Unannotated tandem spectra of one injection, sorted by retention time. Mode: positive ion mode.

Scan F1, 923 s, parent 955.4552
525.1801;3
581.2427;29
582.2461;8
637.3051;100
638.3079;34
639.3116;8

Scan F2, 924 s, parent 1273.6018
581.2437;13
582.2457;4
637.3052;100
638.3088;34
639.3114;6
1273.6021;60

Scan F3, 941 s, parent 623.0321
413.9752;31
477.9911;44
540.0057;74
623.0309;100

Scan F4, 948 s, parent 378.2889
112.0273;20
131.0010;39
267.2658;26
341.3047;32
378.2870;100

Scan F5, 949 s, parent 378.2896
95.0856;17
112.0279;27
131.0013;34
267.2680;25
323.2243;30
341.3046;29
378.2872;100

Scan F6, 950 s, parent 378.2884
95.0858;23
112.0280;18
131.0011;38
267.2674;33
323.2252;24
341.2373;21
341.3052;35
378.2892;100

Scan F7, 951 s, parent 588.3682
167.1423;4
184.0753;8
282.1848;100
283.1879;19
310.1809;12
588.3680;33

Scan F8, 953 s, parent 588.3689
167.1428;3
184.0757;10
198.0906;4
282.1850;100
283.1882;18
310.1798;9
532.3401;5
588.3673;32

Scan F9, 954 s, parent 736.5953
378.2886;12
378.7902;6
381.2970;100
382.3004;18
557.4426;9
557.9431;7
558.4436;2

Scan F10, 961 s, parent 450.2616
184.0733;6
226.0830;20
242.1148;5
269.1026;5
450.2606;100

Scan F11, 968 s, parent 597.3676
173.0831;5
212.1056;21
283.1936;12
298.1796;9
300.1956;100
301.1987;21

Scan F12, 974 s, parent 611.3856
216.0645;7
282.1850;5
284.2006;100
285.2043;21
300.1949;41

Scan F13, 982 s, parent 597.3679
187.0624;8
256.1703;7
298.1788;4
299.1669;7
299.1874;10
300.1954;100
301.1992;18
597.3679;9

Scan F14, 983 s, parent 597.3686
187.0618;6
188.0685;3
256.1693;8
280.1724;3
298.1786;3
299.1864;11
300.1952;100
301.1988;18
597.3679;7

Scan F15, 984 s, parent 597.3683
176.0708;3
187.0625;7
256.1695;7
280.1698;2
298.1782;3
299.1868;12
300.1953;100
301.1984;17
597.3661;6

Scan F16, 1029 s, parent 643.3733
212.0705;5
270.1483;7
298.1795;16
300.1955;100
301.1985;21

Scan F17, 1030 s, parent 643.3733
270.1469;5
298.1794;15
300.1959;100
301.1983;16

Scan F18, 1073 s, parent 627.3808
158.0600;4
170.0599;8
172.0760;2
173.0822;3
184.0755;4
198.0900;2
254.1539;5
255.1602;3
256.1687;12
282.1857;7
283.1905;3
286.1800;4
298.1794;4
299.1860;2
300.1957;100
301.1992;19
314.1751;2
329.1995;4
627.3783;3

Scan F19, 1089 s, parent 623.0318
119.0856;38
393.9727;36
413.9775;22
475.9935;33
477.9906;45
540.0069;76
558.0182;28
623.0319;100

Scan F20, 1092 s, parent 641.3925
119.0851;8
158.0602;5
256.1689;11
282.1859;10
300.1959;100
301.1989;19

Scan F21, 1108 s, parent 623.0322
393.9722;32
477.9878;42
540.0061;79
623.0317;100

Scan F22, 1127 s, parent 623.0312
302.1852;33
523.3386;50
623.0297;100

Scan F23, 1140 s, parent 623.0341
540.0103;54
623.0301;100

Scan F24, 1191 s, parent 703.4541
119.0855;2
703.4532;100

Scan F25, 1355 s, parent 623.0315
393.9716;35
455.9867;24
475.9932;24
477.9883;32
540.0042;69
558.0177;28
623.0308;100

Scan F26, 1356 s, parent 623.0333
289.9438;30
331.9530;30
393.9706;38
413.9770;32
415.9716;26
455.9886;32
475.9933;31
477.9882;53
540.0063;90
623.0302;100

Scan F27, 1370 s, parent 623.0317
289.9420;25
331.9547;24
393.9708;33
413.9782;27
415.9719;22
455.9862;22
475.9924;29
477.9895;46
540.0059;79
623.0306;100

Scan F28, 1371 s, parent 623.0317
331.9521;20
351.9617;19
393.9707;37
455.9886;30
475.9927;34
477.9889;37
540.0070;74
558.0175;26
623.0305;100

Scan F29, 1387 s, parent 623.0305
331.9543;27
393.9700;30
415.9716;20
455.9898;24
475.9943;25
477.9910;39
540.0060;74
558.0166;25
623.0308;100

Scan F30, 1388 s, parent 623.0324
331.9535;23
351.9608;24
393.9689;39
477.9897;32
540.0054;81
558.0159;30
623.0313;100

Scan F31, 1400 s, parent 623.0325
331.9532;26
393.9724;39
455.9863;20
475.9931;29
477.9895;30
540.0045;72
623.0308;100

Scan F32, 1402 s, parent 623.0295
393.9691;35
415.9713;28
455.9906;23
475.9928;33
477.9875;27
540.0041;84
558.0164;28
623.0295;100

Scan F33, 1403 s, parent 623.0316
331.9538;29
393.9691;34
413.9770;21
415.9710;21
455.9881;31
475.9957;31
477.9889;38
540.0054;86
558.0149;31
623.0327;100

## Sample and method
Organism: Burkholderia
Instrument: impact
Strain: Burkholderia multivorans CF-1
Time: 48 h
Medium: LB
Extract: ethyl acetate
Study: Burkholderia trimethoprim LB
